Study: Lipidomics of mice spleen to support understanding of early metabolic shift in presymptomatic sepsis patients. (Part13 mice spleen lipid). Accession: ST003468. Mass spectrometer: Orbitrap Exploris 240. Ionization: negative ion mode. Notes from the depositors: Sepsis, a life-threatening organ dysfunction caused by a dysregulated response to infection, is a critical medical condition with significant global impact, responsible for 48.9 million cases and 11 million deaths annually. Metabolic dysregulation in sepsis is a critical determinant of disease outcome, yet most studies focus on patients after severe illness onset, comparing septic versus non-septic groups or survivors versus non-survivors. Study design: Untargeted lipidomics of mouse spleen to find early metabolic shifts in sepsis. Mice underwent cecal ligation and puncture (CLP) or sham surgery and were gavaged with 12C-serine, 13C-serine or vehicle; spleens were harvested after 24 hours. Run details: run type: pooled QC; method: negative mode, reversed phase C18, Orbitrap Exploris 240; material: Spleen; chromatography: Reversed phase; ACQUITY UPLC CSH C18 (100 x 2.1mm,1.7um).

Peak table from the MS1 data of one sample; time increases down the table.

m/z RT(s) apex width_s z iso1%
1223.228 898 3.4e5 5 1 114
1253.235 898 2.6e5 4 1 62
1377.245 900 2.9e5 9 1 67
743.139 904 2.2e6 9 1 72
965.194 904 4.4e5 15 1 78
224.027 904 2.3e6 4 1 8
297.047 904 2.0e6 4 - -
225.025 904 1.7e6 4 - -
1277.301 904 7.0e5 13 1 127
1322.329 904 5.6e5 4 1 112
1025.253 904 4.7e5 5 1 97
241.056 904 4.4e5 5 - -
1101.271 904 4.4e5 5 1 71
1321.329 904 4.0e5 4 - -
298.047 904 4.0e5 4 - -
696.651 904 3.1e5 4 1 43
1247.309 904 2.6e5 5 1 110
240.058 905 5.8e5 5 - -
1099.273 905 4.2e5 5 - -
299.043 905 2.8e5 4 - -
1281.299 907 4.5e5 13 1 57
1471.961 910 4.9e5 7 1 91
1421.949 911 7.3e5 5 1 86
1427.319 913 3.1e5 11 1 134
1447.965 914 2.4e6 5 1 87
1469.947 914 5.8e5 4 1 92
313.078 916 2.1e6 5 1 22
224.027 916 1.7e6 4 1 7
297.047 916 1.4e6 4 - -
225.025 916 1.3e6 4 - -
1025.163 916 6.5e5 5 1 98
240.059 916 4.1e5 5 1 11
241.056 916 3.6e5 4 - -
298.047 916 2.6e5 4 - -
1473.980 917 5.7e5 5 1 95
1423.965 925 3.9e5 5 1 86
224.027 926 1.0e6 4 1 8
297.047 926 8.1e5 4 - -
225.025 926 7.4e5 4 - -
240.058 926 2.8e5 5 - -
1449.980 927 1.7e6 5 1 90
1471.962 927 3.9e5 5 1 78
1475.996 929 5.8e5 5 1 95
224.027 935 5.7e5 4 1 7
297.047 935 5.4e5 4 - -
225.025 935 4.3e5 4 - -
1451.996 940 6.5e5 5 1 88
1478.011 942 3.0e5 5 1 87
223.028 944 2.7e6 4 - -
224.027 944 3.6e5 4 - -
225.025 944 2.8e5 4 - -
367.906 1257 2.6e5 137 - -
374.906 1258 2.6e5 113 - -
442.894 1259 3.3e5 66 - -
238.932 1259 3.2e5 187 - -
578.869 1259 3.1e5 42 - -
714.843 1259 2.9e5 7 - -
510.881 1259 2.8e5 82 - -
306.919 1260 4.3e5 111 1 7
235.926 1261 6.9e5 12 1 8
371.901 1261 3.6e5 9 - -
702.877 1261 3.0e5 7 1 20
439.888 1261 2.9e5 8 - -
316.948 1262 2.1e6 7 1 6
248.960 1262 2.0e6 9 1 5
452.922 1262 1.4e6 7 1 9
384.935 1262 1.3e6 7 1 7
362.941 1262 1.3e6 7 1 18
520.910 1262 1.3e6 7 1 12
588.897 1262 1.2e6 7 1 16
202.079 1262 1.2e6 7 1 13
656.885 1262 7.5e5 6 1 13
724.872 1262 6.8e5 6 1 12
792.859 1262 4.7e5 6 1 19
672.858 1262 4.3e5 5 - -
536.884 1262 4.3e5 6 - -
808.833 1262 4.2e5 5 1 21
740.846 1262 4.1e5 5 - -
634.890 1262 3.9e5 6 1 23
566.903 1262 3.9e5 7 1 29
430.928 1262 3.8e5 7 1 18
860.848 1262 3.0e5 6 1 22
203.087 1262 2.9e5 7 - -
226.966 1263 9.9e5 10 1 12
294.953 1263 8.3e5 9 1 15
604.871 1263 6.2e5 5 - -
378.918 1263 6.1e5 13 - -
650.867 1263 4.9e5 7 1 16
718.854 1263 4.5e5 6 1 17
786.841 1263 3.9e5 6 1 34
854.829 1263 3.6e5 5 1 30
468.896 1263 3.4e5 5 - -
498.915 1263 2.9e5 7 1 23
582.880 1263 5.2e5 7 1 11
514.893 1263 5.2e5 7 - -
310.931 1263 3.9e5 15 - -
446.905 1264 4.3e5 9 - -
